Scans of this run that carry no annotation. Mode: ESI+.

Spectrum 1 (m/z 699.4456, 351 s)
[111.083, 6%] / [181.050, 7%] / [184.072, 7%] / [197.089, 7%] / [209.155, 7%] / [269.179, 8%] / [275.231, 7%] / [279.237, 6%] / [341.244, 6%] / [369.235, 7%] / [371.162, 6%] / [375.191, 6%] / [393.278, 8%] / [403.230, 10%] / [415.241, 6%] / [491.329, 7%] / [679.447, 9%] / [681.460, 7%] / [696.380, 12%] / [697.385, 38%] / [697.432, 27%] / [699.444, 100%].

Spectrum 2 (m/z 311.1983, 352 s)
[109.101, 7%] / [132.086, 9%] / [153.091, 16%] / [157.092, 12%] / [157.119, 8%] / [188.079, 8%] / [197.051, 8%] / [200.991, 9%] / [241.210, 8%] / [269.144, 8%] / [277.142, 9%] / [277.183, 10%] / [277.217, 8%] / [281.243, 10%] / [283.178, 9%] / [291.196, 11%] / [293.159, 10%] / [294.244, 8%] / [295.225, 12%] / [295.260, 8%] / [309.238, 16%] / [311.197, 100%].

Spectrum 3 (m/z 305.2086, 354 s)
[101.023, 5%] / [119.087, 5%] / [126.970, 7%] / [155.065, 7%] / [159.121, 5%] / [163.145, 5%] / [176.143, 6%] / [184.068, 8%] / [194.098, 8%] / [198.112, 10%] / [203.178, 10%] / [205.099, 7%] / [212.228, 5%] / [215.041, 7%] / [247.149, 6%] / [264.151, 5%] / [271.238, 5%] / [275.233, 6%] / [287.169, 6%] / [303.194, 8%] / [303.251, 9%] / [305.207, 100%].

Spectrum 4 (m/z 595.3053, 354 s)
[95.088, 9%] / [145.062, 7%] / [187.108, 7%] / [194.075, 8%] / [211.074, 9%] / [223.074, 12%] / [227.073, 8%] / [237.094, 8%] / [279.141, 42%] / [280.143, 17%] / [295.132, 46%] / [296.138, 9%] / [385.183, 8%] / [559.285, 57%] / [560.287, 43%] / [561.287, 8%] / [577.297, 100%] / [578.297, 41%] / [579.306, 12%] / [593.327, 22%] / [593.360, 21%] / [593.410, 11%].

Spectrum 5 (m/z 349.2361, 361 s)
[121.106, 10%] / [136.092, 13%] / [136.933, 9%] / [137.018, 7%] / [140.017, 9%] / [160.117, 8%] / [199.032, 7%] / [215.182, 10%] / [234.869, 7%] / [241.153, 8%] / [279.150, 7%] / [292.131, 8%] / [293.173, 7%] / [314.220, 8%] / [315.128, 8%] / [320.163, 7%] / [329.189, 13%] / [330.209, 9%] / [333.157, 8%] / [347.183, 14%] / [347.263, 14%] / [349.233, 100%].

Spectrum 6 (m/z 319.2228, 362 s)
[87.048, 4%] / [107.047, 4%] / [109.104, 4%] / [129.057, 7%] / [146.115, 5%] / [154.077, 5%] / [180.190, 7%] / [205.075, 5%] / [231.058, 6%] / [239.231, 5%] / [256.080, 4%] / [264.996, 5%] / [267.132, 6%] / [274.146, 4%] / [295.185, 6%] / [296.683, 4%] / [297.152, 5%] / [299.167, 5%] / [303.285, 5%] / [310.673, 5%] / [317.209, 100%] / [317.281, 4%].

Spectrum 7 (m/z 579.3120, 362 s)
[155.086, 5%] / [165.089, 5%] / [182.109, 4%] / [245.138, 5%] / [280.259, 5%] / [282.148, 7%] / [285.216, 5%] / [321.166, 4%] / [321.199, 4%] / [335.191, 4%] / [349.247, 5%] / [355.213, 5%] / [357.252, 4%] / [391.213, 9%] / [392.215, 5%] / [449.294, 4%] / [519.351, 7%] / [576.320, 14%] / [576.366, 13%] / [577.332, 31%] / [577.454, 5%] / [579.318, 100%].

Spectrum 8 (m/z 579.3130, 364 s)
[135.134, 5%] / [160.117, 5%] / [169.078, 6%] / [179.107, 5%] / [192.044, 5%] / [195.113, 5%] / [209.076, 6%] / [285.017, 7%] / [291.194, 8%] / [293.209, 5%] / [301.144, 15%] / [353.267, 5%] / [391.208, 5%] / [392.217, 5%] / [411.306, 7%] / [413.204, 5%] / [531.268, 7%] / [561.396, 6%] / [576.323, 24%] / [577.336, 57%] / [577.424, 6%] / [579.314, 100%].

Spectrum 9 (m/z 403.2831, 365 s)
[79.054, 5%] / [110.095, 3%] / [121.102, 3%] / [128.070, 3%] / [135.084, 3%] / [165.161, 3%] / [209.048, 3%] / [220.079, 4%] / [233.077, 4%] / [279.038, 3%] / [283.264, 21%] / [285.188, 7%] / [349.244, 3%] / [359.340, 4%] / [365.297, 4%] / [383.231, 6%] / [385.270, 5%] / [386.338, 5%] / [401.229, 4%] / [401.276, 5%] / [401.306, 5%] / [403.281, 100%].

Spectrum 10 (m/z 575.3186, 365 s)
[95.089, 12%] / [109.059, 8%] / [127.113, 12%] / [168.148, 8%] / [191.114, 8%] / [211.067, 8%] / [211.093, 9%] / [217.158, 8%] / [241.134, 14%] / [293.206, 8%] / [295.144, 9%] / [301.140, 9%] / [313.262, 8%] / [331.229, 9%] / [341.209, 8%] / [369.227, 14%] / [387.258, 12%] / [572.034, 9%] / [572.403, 8%] / [573.331, 9%] / [573.416, 12%] / [575.323, 100%].

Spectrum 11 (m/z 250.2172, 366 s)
[81.067, 8%] / [95.049, 5%] / [109.066, 12%] / [113.962, 9%] / [114.962, 6%] / [120.994, 6%] / [121.064, 5%] / [121.099, 9%] / [133.084, 7%] / [203.058, 5%] / [208.118, 6%] / [208.955, 6%] / [234.161, 5%] / [250.216, 100%].

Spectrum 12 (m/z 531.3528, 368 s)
[125.095, 25%] / [135.115, 12%] / [171.103, 37%] / [193.121, 12%] / [227.126, 20%] / [245.136, 25%] / [256.145, 12%] / [259.171, 13%] / [291.201, 14%] / [343.248, 58%] / [344.242, 16%] / [369.225, 30%] / [371.243, 69%] / [372.246, 14%] / [387.240, 37%] / [415.276, 12%] / [493.343, 12%] / [513.342, 66%] / [514.344, 19%] / [528.255, 12%] / [529.347, 74%] / [531.354, 100%].

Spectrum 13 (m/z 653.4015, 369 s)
[135.114, 5%] / [184.067, 7%] / [216.176, 4%] / [259.122, 4%] / [266.161, 4%] / [283.088, 4%] / [293.140, 4%] / [307.229, 4%] / [319.220, 5%] / [333.204, 4%] / [385.135, 4%] / [392.150, 4%] / [433.268, 5%] / [437.322, 5%] / [451.332, 4%] / [465.292, 7%] / [635.389, 4%] / [637.405, 5%] / [650.435, 7%] / [651.378, 12%] / [651.437, 4%] / [653.400, 100%].

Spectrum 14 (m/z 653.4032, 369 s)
[151.116, 7%] / [184.072, 9%] / [213.107, 8%] / [319.227, 7%] / [319.260, 6%] / [321.238, 6%] / [449.294, 7%] / [463.290, 7%] / [467.309, 10%] / [485.249, 6%] / [532.364, 7%] / [575.415, 6%] / [591.408, 6%] / [610.406, 6%] / [633.414, 7%] / [635.362, 7%] / [638.383, 6%] / [650.303, 7%] / [650.388, 6%] / [650.422, 8%] / [651.406, 24%] / [653.404, 100%].

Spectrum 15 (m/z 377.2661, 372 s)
[103.053, 4%] / [125.130, 4%] / [137.098, 5%] / [149.009, 4%] / [151.076, 4%] / [159.069, 5%] / [159.122, 6%] / [167.050, 6%] / [191.035, 7%] / [191.147, 4%] / [222.099, 4%] / [227.152, 7%] / [227.175, 4%] / [227.197, 4%] / [251.184, 4%] / [263.077, 6%] / [335.289, 5%] / [339.308, 5%] / [342.249, 5%] / [357.284, 4%] / [375.345, 6%] / [377.265, 100%].

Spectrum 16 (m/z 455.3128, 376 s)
[97.097, 13%] / [109.099, 23%] / [123.117, 21%] / [129.078, 12%] / [137.138, 15%] / [189.131, 13%] / [201.167, 16%] / [239.189, 14%] / [269.218, 13%] / [325.258, 12%] / [381.316, 28%] / [383.295, 25%] / [384.297, 17%] / [411.291, 19%] / [427.322, 47%] / [428.311, 12%] / [428.340, 17%] / [429.304, 17%] / [435.326, 14%] / [437.349, 22%] / [453.239, 16%] / [453.332, 100%].

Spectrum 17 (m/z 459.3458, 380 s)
[109.099, 24%] / [121.104, 13%] / [169.124, 20%] / [175.150, 21%] / [185.132, 18%] / [187.114, 15%] / [205.048, 13%] / [255.172, 19%] / [340.280, 25%] / [341.269, 18%] / [423.348, 35%] / [424.318, 13%] / [425.346, 24%] / [439.329, 24%] / [441.295, 14%] / [441.332, 43%] / [443.279, 17%] / [443.319, 19%] / [457.301, 66%] / [457.336, 34%] / [457.368, 54%] / [459.345, 100%].

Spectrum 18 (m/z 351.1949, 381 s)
[121.071, 14%] / [123.095, 8%] / [125.055, 9%] / [147.104, 10%] / [153.089, 13%] / [161.133, 12%] / [199.137, 9%] / [203.182, 9%] / [211.169, 8%] / [217.081, 9%] / [225.134, 17%] / [259.205, 8%] / [275.216, 11%] / [277.147, 8%] / [289.185, 13%] / [315.205, 9%] / [333.211, 14%] / [336.264, 9%] / [339.180, 17%] / [349.200, 23%] / [349.274, 31%] / [351.199, 100%].

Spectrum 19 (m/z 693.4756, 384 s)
[121.101, 5%] / [184.075, 8%] / [193.119, 4%] / [228.129, 6%] / [297.238, 4%] / [351.194, 5%] / [353.261, 6%] / [386.997, 5%] / [391.238, 6%] / [393.227, 6%] / [393.304, 5%] / [394.320, 5%] / [479.245, 4%] / [505.323, 6%] / [531.279, 5%] / [655.424, 6%] / [657.404, 5%] / [690.454, 4%] / [691.367, 11%] / [691.405, 22%] / [691.453, 14%] / [693.477, 100%].

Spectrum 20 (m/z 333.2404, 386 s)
[111.115, 8%] / [123.120, 7%] / [135.087, 5%] / [135.114, 4%] / [173.136, 7%] / [185.131, 7%] / [189.046, 5%] / [207.048, 8%] / [214.165, 5%] / [216.155, 4%] / [271.062, 5%] / [275.098, 8%] / [275.188, 7%] / [312.660, 6%] / [314.275, 10%] / [315.179, 5%] / [315.231, 5%] / [317.247, 11%] / [327.180, 4%] / [330.694, 8%] / [331.227, 18%] / [333.240, 100%].

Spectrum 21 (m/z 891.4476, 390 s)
[223.077, 9%] / [227.129, 9%] / [341.260, 9%] / [449.319, 16%] / [471.311, 10%] / [521.343, 11%] / [673.337, 24%] / [687.359, 10%] / [692.364, 10%] / [709.356, 12%] / [837.422, 37%] / [838.419, 49%] / [855.432, 42%] / [856.351, 10%] / [856.434, 53%] / [857.420, 13%] / [857.460, 9%] / [873.432, 100%] / [874.432, 76%] / [875.445, 25%] / [888.504, 9%] / [888.554, 11%].

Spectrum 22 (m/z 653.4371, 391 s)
[85.103, 5%] / [184.073, 9%] / [209.119, 7%] / [321.194, 6%] / [321.235, 7%] / [341.201, 5%] / [341.261, 6%] / [355.210, 6%] / [356.339, 7%] / [367.280, 6%] / [377.257, 6%] / [411.223, 5%] / [425.216, 8%] / [431.325, 6%] / [481.319, 8%] / [493.333, 7%] / [505.312, 8%] / [635.432, 7%] / [650.399, 9%] / [651.429, 20%] / [651.488, 5%] / [653.439, 100%].

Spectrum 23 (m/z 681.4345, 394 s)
[121.101, 2%] / [184.071, 4%] / [191.144, 2%] / [227.125, 2%] / [229.189, 1%] / [292.194, 2%] / [322.240, 2%] / [329.243, 1%] / [341.237, 1%] / [353.700, 1%] / [399.231, 2%] / [453.330, 2%] / [493.329, 5%] / [529.360, 1%] / [663.444, 2%] / [668.702, 2%] / [677.456, 1%] / [678.368, 2%] / [678.415, 2%] / [678.459, 2%] / [679.423, 7%] / [681.435, 100%].

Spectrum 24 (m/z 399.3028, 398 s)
[109.107, 100%] / [111.116, 61%] / [119.083, 68%] / [131.980, 59%] / [141.123, 52%] / [151.105, 61%] / [161.098, 94%] / [187.131, 54%] / [198.183, 72%] / [231.201, 70%] / [237.182, 74%] / [254.154, 54%] / [257.182, 72%] / [259.236, 74%] / [317.283, 61%] / [320.179, 52%] / [331.229, 61%] / [355.183, 52%] / [379.306, 78%] / [379.331, 70%] / [397.229, 63%] / [397.295, 94%].

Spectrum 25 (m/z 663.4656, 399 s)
[171.100, 7%] / [184.073, 15%] / [185.075, 8%] / [191.173, 6%] / [193.081, 5%] / [325.257, 5%] / [330.164, 6%] / [347.258, 6%] / [359.227, 7%] / [363.222, 5%] / [363.283, 16%] / [365.282, 8%] / [387.287, 7%] / [430.230, 5%] / [455.254, 6%] / [505.365, 6%] / [534.322, 5%] / [660.378, 5%] / [660.448, 7%] / [661.390, 19%] / [661.443, 11%] / [663.466, 100%].

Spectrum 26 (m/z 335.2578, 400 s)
[81.074, 25%] / [83.082, 17%] / [97.060, 20%] / [121.104, 14%] / [125.060, 15%] / [129.082, 21%] / [137.062, 39%] / [155.005, 23%] / [159.078, 21%] / [193.081, 24%] / [201.085, 32%] / [207.076, 24%] / [209.130, 24%] / [226.234, 15%] / [247.242, 27%] / [255.057, 16%] / [279.174, 21%] / [282.285, 16%] / [299.051, 16%] / [318.246, 22%] / [333.162, 28%] / [333.243, 100%].

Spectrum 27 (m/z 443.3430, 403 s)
[123.119, 2%] / [137.135, 2%] / [149.130, 3%] / [159.115, 2%] / [175.111, 2%] / [175.148, 2%] / [211.145, 2%] / [227.121, 2%] / [237.150, 2%] / [247.196, 2%] / [287.201, 2%] / [343.269, 2%] / [399.317, 2%] / [407.339, 2%] / [423.321, 1%] / [423.352, 2%] / [425.300, 2%] / [425.336, 2%] / [426.349, 2%] / [427.347, 3%] / [441.335, 12%] / [443.339, 100%].

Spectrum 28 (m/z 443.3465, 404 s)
[81.071, 5%] / [95.084, 4%] / [109.099, 3%] / [123.116, 4%] / [171.116, 6%] / [173.096, 5%] / [173.123, 4%] / [187.150, 6%] / [189.124, 4%] / [191.180, 7%] / [199.142, 8%] / [203.185, 4%] / [235.206, 4%] / [299.270, 4%] / [396.326, 4%] / [405.335, 6%] / [407.302, 6%] / [423.317, 6%] / [425.349, 5%] / [425.383, 8%] / [441.325, 12%] / [443.342, 100%].

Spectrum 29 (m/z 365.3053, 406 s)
[81.068, 13%] / [97.102, 14%] / [99.078, 10%] / [109.104, 17%] / [163.150, 12%] / [187.149, 11%] / [199.153, 10%] / [207.141, 10%] / [233.220, 9%] / [238.980, 12%] / [250.158, 13%] / [250.988, 10%] / [251.047, 28%] / [252.054, 21%] / [262.096, 12%] / [307.150, 11%] / [331.304, 12%] / [346.267, 10%] / [347.288, 26%] / [363.252, 16%] / [363.320, 21%] / [365.307, 100%].

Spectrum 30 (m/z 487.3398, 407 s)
[135.079, 5%] / [145.100, 4%] / [175.112, 4%] / [177.090, 4%] / [186.139, 4%] / [283.199, 3%] / [381.317, 9%] / [423.322, 22%] / [424.326, 7%] / [428.330, 3%] / [439.321, 4%] / [440.324, 5%] / [441.334, 9%] / [449.302, 5%] / [451.324, 4%] / [469.331, 100%] / [470.334, 29%] / [471.341, 8%] / [472.349, 5%] / [472.679, 3%] / [485.325, 39%] / [487.344, 53%].

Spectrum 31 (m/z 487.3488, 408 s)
[81.068, 4%] / [119.087, 4%] / [135.077, 3%] / [145.102, 3%] / [147.118, 6%] / [163.111, 3%] / [257.191, 3%] / [286.183, 3%] / [301.181, 3%] / [381.334, 3%] / [393.315, 4%] / [423.324, 5%] / [424.350, 3%] / [439.319, 5%] / [441.330, 5%] / [451.317, 4%] / [469.331, 52%] / [470.331, 14%] / [484.349, 5%] / [485.109, 6%] / [485.328, 30%] / [487.355, 100%].

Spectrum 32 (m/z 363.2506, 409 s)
[107.089, 6%] / [125.094, 8%] / [152.033, 8%] / [155.102, 8%] / [175.150, 8%] / [179.074, 6%] / [203.201, 6%] / [209.085, 6%] / [236.238, 6%] / [245.231, 9%] / [247.147, 6%] / [251.045, 8%] / [264.199, 8%] / [298.160, 8%] / [332.269, 7%] / [339.092, 8%] / [343.209, 7%] / [348.189, 8%] / [354.331, 8%] / [361.276, 30%] / [361.303, 13%] / [363.247, 100%].

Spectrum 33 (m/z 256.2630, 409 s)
[82.063, 5%] / [87.082, 3%] / [93.064, 3%] / [95.086, 3%] / [97.100, 3%] / [107.083, 5%] / [109.100, 3%] / [110.116, 4%] / [119.076, 5%] / [133.103, 5%] / [147.114, 7%] / [157.095, 2%] / [163.139, 4%] / [173.135, 2%] / [175.149, 9%] / [176.150, 3%] / [187.150, 12%] / [194.040, 3%] / [227.057, 3%] / [254.246, 3%] / [256.265, 100%].

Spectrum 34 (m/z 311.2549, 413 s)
[95.080, 6%] / [96.088, 6%] / [99.045, 7%] / [99.081, 8%] / [101.045, 7%] / [121.098, 7%] / [127.110, 8%] / [129.078, 6%] / [135.118, 10%] / [139.113, 24%] / [141.134, 7%] / [147.081, 6%] / [149.126, 7%] / [153.127, 11%] / [168.141, 8%] / [171.139, 7%] / [193.160, 6%] / [201.068, 7%] / [207.175, 8%] / [270.322, 6%] / [309.277, 13%] / [311.255, 100%].

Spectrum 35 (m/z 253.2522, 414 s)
[80.059, 9%] / [88.077, 17%] / [102.087, 7%] / [102.097, 9%] / [110.098, 5%] / [121.103, 5%] / [129.086, 7%] / [130.121, 9%] / [131.087, 7%] / [137.132, 9%] / [170.103, 6%] / [181.102, 5%] / [184.170, 8%] / [186.183, 10%] / [197.966, 7%] / [209.214, 6%] / [213.148, 9%] / [214.198, 5%] / [253.253, 100%].

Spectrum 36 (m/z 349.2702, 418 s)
[83.082, 7%] / [97.093, 6%] / [114.140, 6%] / [121.102, 9%] / [135.111, 6%] / [147.113, 7%] / [181.075, 5%] / [181.127, 8%] / [193.124, 10%] / [223.206, 5%] / [226.182, 7%] / [227.100, 13%] / [231.206, 6%] / [237.187, 5%] / [263.197, 6%] / [273.078, 6%] / [274.250, 7%] / [289.257, 7%] / [304.174, 6%] / [329.287, 9%] / [347.254, 22%] / [349.273, 100%].

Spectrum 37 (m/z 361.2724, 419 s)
[81.072, 3%] / [84.089, 3%] / [97.066, 3%] / [105.070, 4%] / [109.103, 6%] / [123.075, 3%] / [131.081, 3%] / [135.085, 7%] / [173.134, 3%] / [175.147, 4%] / [192.146, 3%] / [196.092, 3%] / [201.155, 4%] / [250.121, 7%] / [323.340, 3%] / [325.301, 4%] / [341.273, 4%] / [343.235, 5%] / [357.204, 4%] / [359.242, 4%] / [359.279, 6%] / [361.268, 100%].

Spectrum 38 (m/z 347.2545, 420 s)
[81.071, 5%] / [85.067, 3%] / [89.060, 4%] / [109.101, 3%] / [120.089, 4%] / [159.115, 6%] / [161.121, 3%] / [173.134, 3%] / [185.124, 4%] / [189.151, 4%] / [193.128, 3%] / [264.197, 3%] / [327.279, 3%] / [331.267, 3%] / [345.207, 3%] / [345.276, 7%] / [345.315, 8%] / [347.256, 100%].

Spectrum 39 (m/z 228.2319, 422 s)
[83.084, 5%] / [84.081, 17%] / [85.066, 4%] / [98.089, 5%] / [123.075, 8%] / [129.146, 4%] / [130.993, 5%] / [149.135, 6%] / [152.961, 4%] / [184.130, 9%] / [200.062, 4%] / [204.994, 6%] / [210.226, 6%] / [211.171, 5%] / [228.233, 100%].

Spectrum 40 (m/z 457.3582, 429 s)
[95.083, 22%] / [173.134, 23%] / [177.166, 16%] / [189.162, 28%] / [199.136, 15%] / [203.181, 19%] / [219.174, 14%] / [287.237, 27%] / [367.294, 13%] / [369.307, 17%] / [395.330, 14%] / [397.303, 13%] / [411.334, 28%] / [421.346, 54%] / [422.355, 30%] / [437.346, 18%] / [439.351, 57%] / [440.323, 38%] / [440.358, 36%] / [441.367, 20%] / [443.348, 14%] / [455.354, 100%].

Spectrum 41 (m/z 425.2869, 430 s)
[109.094, 1%] / [119.087, 1%] / [121.101, 2%] / [151.117, 1%] / [175.144, 1%] / [187.110, 1%] / [197.134, 2%] / [205.193, 1%] / [235.136, 1%] / [286.240, 1%] / [323.300, 1%] / [339.251, 2%] / [340.273, 1%] / [349.312, 1%] / [389.294, 1%] / [389.342, 1%] / [405.355, 2%] / [406.278, 2%] / [407.352, 4%] / [409.327, 2%] / [423.288, 17%] / [425.288, 100%].

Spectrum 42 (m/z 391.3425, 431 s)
[89.061, 39%] / [91.074, 12%] / [121.059, 10%] / [121.096, 10%] / [133.085, 40%] / [135.088, 10%] / [141.157, 10%] / [145.090, 11%] / [151.109, 11%] / [169.028, 18%] / [177.116, 26%] / [191.179, 9%] / [195.123, 100%] / [196.125, 15%] / [249.127, 11%] / [277.224, 9%] / [285.283, 15%] / [305.211, 11%] / [375.328, 12%] / [379.201, 10%] / [389.265, 16%] / [389.302, 74%].

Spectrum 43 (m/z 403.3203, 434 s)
[77.039, 16%] / [83.087, 16%] / [119.089, 25%] / [121.095, 45%] / [123.118, 33%] / [133.103, 18%] / [135.118, 52%] / [149.031, 23%] / [191.177, 33%] / [215.176, 19%] / [221.156, 33%] / [235.170, 27%] / [247.168, 17%] / [249.182, 17%] / [275.270, 41%] / [276.279, 21%] / [367.331, 24%] / [385.275, 21%] / [385.347, 31%] / [401.213, 21%] / [401.307, 65%] / [403.317, 100%].

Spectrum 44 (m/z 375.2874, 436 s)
[83.088, 4%] / [111.080, 3%] / [142.097, 3%] / [152.077, 4%] / [163.148, 4%] / [178.095, 3%] / [182.099, 3%] / [184.074, 3%] / [185.133, 3%] / [191.142, 5%] / [195.133, 5%] / [237.157, 3%] / [251.111, 3%] / [261.269, 3%] / [262.048, 3%] / [283.259, 4%] / [310.194, 3%] / [318.290, 3%] / [331.296, 4%] / [360.309, 4%] / [373.297, 6%] / [375.286, 100%].

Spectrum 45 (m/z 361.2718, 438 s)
[98.100, 3%] / [125.127, 3%] / [133.099, 2%] / [139.074, 3%] / [143.083, 3%] / [177.166, 3%] / [190.985, 2%] / [204.092, 4%] / [224.052, 3%] / [232.172, 2%] / [245.212, 3%] / [249.191, 2%] / [266.161, 2%] / [282.280, 2%] / [284.204, 2%] / [285.223, 2%] / [285.260, 3%] / [294.243, 2%] / [303.154, 2%] / [345.280, 5%] / [359.220, 3%] / [361.270, 100%].

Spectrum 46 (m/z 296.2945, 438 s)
[95.084, 6%] / [97.104, 10%] / [113.069, 7%] / [128.106, 13%] / [151.145, 11%] / [156.141, 6%] / [167.065, 9%] / [170.154, 6%] / [203.174, 13%] / [220.216, 5%] / [240.240, 6%] / [241.240, 5%] / [254.275, 7%] / [255.227, 12%] / [261.262, 8%] / [268.277, 5%] / [274.166, 12%] / [276.278, 8%] / [279.170, 7%] / [279.241, 6%] / [281.193, 7%] / [296.296, 100%].

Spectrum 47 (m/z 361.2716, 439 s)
[95.085, 3%] / [99.043, 2%] / [109.094, 2%] / [133.102, 3%] / [165.132, 4%] / [175.056, 4%] / [185.142, 3%] / [187.147, 2%] / [203.171, 3%] / [204.184, 2%] / [221.159, 4%] / [248.175, 2%] / [272.158, 3%] / [287.146, 3%] / [325.243, 3%] / [333.316, 2%] / [343.303, 5%] / [347.999, 2%] / [350.996, 2%] / [359.264, 2%] / [359.291, 4%] / [361.270, 100%].

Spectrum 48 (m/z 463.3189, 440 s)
[95.085, 2%] / [151.155, 2%] / [165.165, 2%] / [191.108, 2%] / [192.190, 3%] / [195.122, 3%] / [209.192, 3%] / [333.208, 2%] / [379.340, 2%] / [385.337, 2%] / [401.340, 2%] / [425.347, 2%] / [429.374, 4%] / [429.461, 2%] / [442.336, 3%] / [443.344, 3%] / [445.328, 2%] / [445.364, 3%] / [447.386, 2%] / [460.348, 12%] / [461.351, 25%] / [463.318, 100%].

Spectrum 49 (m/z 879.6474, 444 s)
[407.322, 1%] / [412.325, 1%] / [439.321, 3%] / [440.322, 2%] / [447.339, 5%] / [448.323, 1%] / [448.348, 1%] / [449.304, 2%] / [449.338, 2%] / [451.318, 100%] / [452.322, 26%] / [453.323, 5%] / [461.331, 2%] / [461.358, 2%] / [469.332, 2%] / [509.341, 1%] / [876.613, 1%] / [879.648, 23%].

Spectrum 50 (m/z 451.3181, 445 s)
[101.061, 2%] / [133.101, 2%] / [173.131, 2%] / [187.148, 2%] / [191.141, 2%] / [233.147, 2%] / [263.164, 2%] / [269.184, 2%] / [273.177, 2%] / [341.279, 2%] / [407.325, 5%] / [413.273, 2%] / [416.381, 2%] / [425.344, 3%] / [431.360, 4%] / [433.319, 3%] / [433.377, 2%] / [435.325, 4%] / [435.374, 2%] / [437.341, 4%] / [449.326, 7%] / [451.319, 100%].

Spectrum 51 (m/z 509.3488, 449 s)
[83.092, 3%] / [157.074, 3%] / [175.110, 3%] / [185.141, 3%] / [195.091, 3%] / [197.074, 3%] / [303.197, 3%] / [319.227, 3%] / [333.276, 3%] / [339.281, 3%] / [449.349, 10%] / [455.393, 3%] / [465.334, 13%] / [466.337, 9%] / [469.350, 3%] / [493.381, 4%] / [506.335, 4%] / [506.409, 6%] / [507.325, 11%] / [507.357, 12%] / [507.438, 6%] / [509.346, 100%].

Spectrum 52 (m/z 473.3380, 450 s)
[109.102, 10%] / [120.962, 13%] / [139.078, 9%] / [147.114, 12%] / [159.115, 15%] / [167.104, 9%] / [185.126, 13%] / [215.141, 12%] / [233.095, 14%] / [249.088, 36%] / [257.223, 9%] / [361.203, 28%] / [397.310, 15%] / [411.341, 10%] / [451.348, 11%] / [454.344, 11%] / [455.356, 15%] / [456.370, 10%] / [457.357, 13%] / [470.326, 12%] / [470.369, 28%] / [471.361, 100%].

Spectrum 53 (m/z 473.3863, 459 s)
[95.086, 5%] / [97.102, 11%] / [105.070, 8%] / [109.105, 6%] / [120.967, 6%] / [121.100, 4%] / [125.095, 17%] / [143.106, 8%] / [167.073, 4%] / [217.144, 27%] / [239.238, 17%] / [240.242, 7%] / [247.069, 9%] / [313.275, 60%] / [314.276, 10%] / [407.330, 5%] / [433.316, 5%] / [435.322, 6%] / [455.371, 100%] / [456.375, 22%] / [457.381, 11%] / [471.341, 30%].

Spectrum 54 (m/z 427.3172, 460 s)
[95.052, 10%] / [107.088, 9%] / [109.100, 13%] / [119.090, 7%] / [133.099, 22%] / [149.095, 6%] / [175.146, 10%] / [199.152, 8%] / [204.189, 11%] / [221.158, 14%] / [227.179, 7%] / [245.175, 6%] / [295.260, 6%] / [313.225, 15%] / [329.252, 9%] / [340.276, 7%] / [369.204, 7%] / [407.343, 8%] / [408.353, 10%] / [425.301, 11%] / [425.346, 22%] / [427.317, 100%].

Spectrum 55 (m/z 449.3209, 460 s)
[81.070, 7%] / [98.986, 7%] / [106.106, 5%] / [113.131, 8%] / [157.104, 7%] / [185.135, 5%] / [227.182, 5%] / [233.226, 5%] / [333.281, 17%] / [367.346, 6%] / [385.354, 7%] / [395.314, 6%] / [409.300, 8%] / [413.340, 11%] / [414.356, 6%] / [431.398, 6%] / [433.364, 6%] / [435.325, 13%] / [435.364, 6%] / [446.338, 9%] / [447.341, 30%] / [449.320, 100%].

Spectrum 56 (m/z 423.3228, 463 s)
[95.085, 12%] / [109.101, 11%] / [133.104, 9%] / [135.117, 11%] / [161.095, 8%] / [161.130, 9%] / [163.147, 8%] / [173.132, 6%] / [175.147, 8%] / [177.163, 10%] / [189.162, 13%] / [201.126, 9%] / [221.149, 6%] / [339.265, 12%] / [340.275, 18%] / [383.336, 7%] / [405.355, 15%] / [407.336, 10%] / [407.358, 17%] / [409.328, 7%] / [421.317, 18%] / [423.322, 100%].

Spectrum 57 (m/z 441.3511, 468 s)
[93.070, 2%] / [95.087, 1%] / [107.088, 1%] / [119.085, 1%] / [133.099, 2%] / [147.118, 2%] / [159.119, 1%] / [161.092, 1%] / [213.157, 1%] / [215.144, 1%] / [215.177, 1%] / [219.137, 2%] / [245.186, 2%] / [259.202, 1%] / [383.329, 7%] / [404.366, 2%] / [423.325, 10%] / [424.340, 1%] / [425.340, 35%] / [426.347, 6%] / [439.356, 7%] / [441.355, 100%].

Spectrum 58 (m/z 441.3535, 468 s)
[81.070, 1%] / [95.086, 1%] / [109.102, 1%] / [111.081, 1%] / [135.121, 1%] / [175.112, 1%] / [191.183, 1%] / [259.201, 1%] / [287.202, 1%] / [383.333, 5%] / [384.339, 2%] / [421.367, 2%] / [423.325, 5%] / [423.362, 1%] / [424.332, 4%] / [425.343, 33%] / [426.347, 7%] / [427.351, 2%] / [438.344, 2%] / [439.351, 4%] / [439.404, 1%] / [441.354, 100%].

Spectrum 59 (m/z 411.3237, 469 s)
[79.059, 1%] / [81.072, 2%] / [107.083, 1%] / [121.096, 2%] / [123.119, 2%] / [135.118, 2%] / [159.117, 2%] / [201.167, 1%] / [259.230, 1%] / [261.224, 2%] / [275.277, 1%] / [281.236, 1%] / [363.329, 1%] / [375.324, 2%] / [383.373, 1%] / [385.348, 2%] / [393.341, 5%] / [394.331, 2%] / [394.367, 2%] / [395.402, 1%] / [409.337, 2%] / [411.324, 100%].

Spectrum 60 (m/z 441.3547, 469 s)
[85.099, 2%] / [95.083, 2%] / [121.100, 2%] / [123.121, 3%] / [173.133, 2%] / [175.147, 3%] / [177.128, 2%] / [187.141, 2%] / [189.166, 2%] / [205.156, 2%] / [213.167, 2%] / [236.173, 3%] / [273.226, 2%] / [301.205, 2%] / [383.328, 4%] / [421.345, 3%] / [425.337, 29%] / [426.343, 3%] / [426.372, 3%] / [438.345, 14%] / [439.352, 20%] / [441.353, 100%].
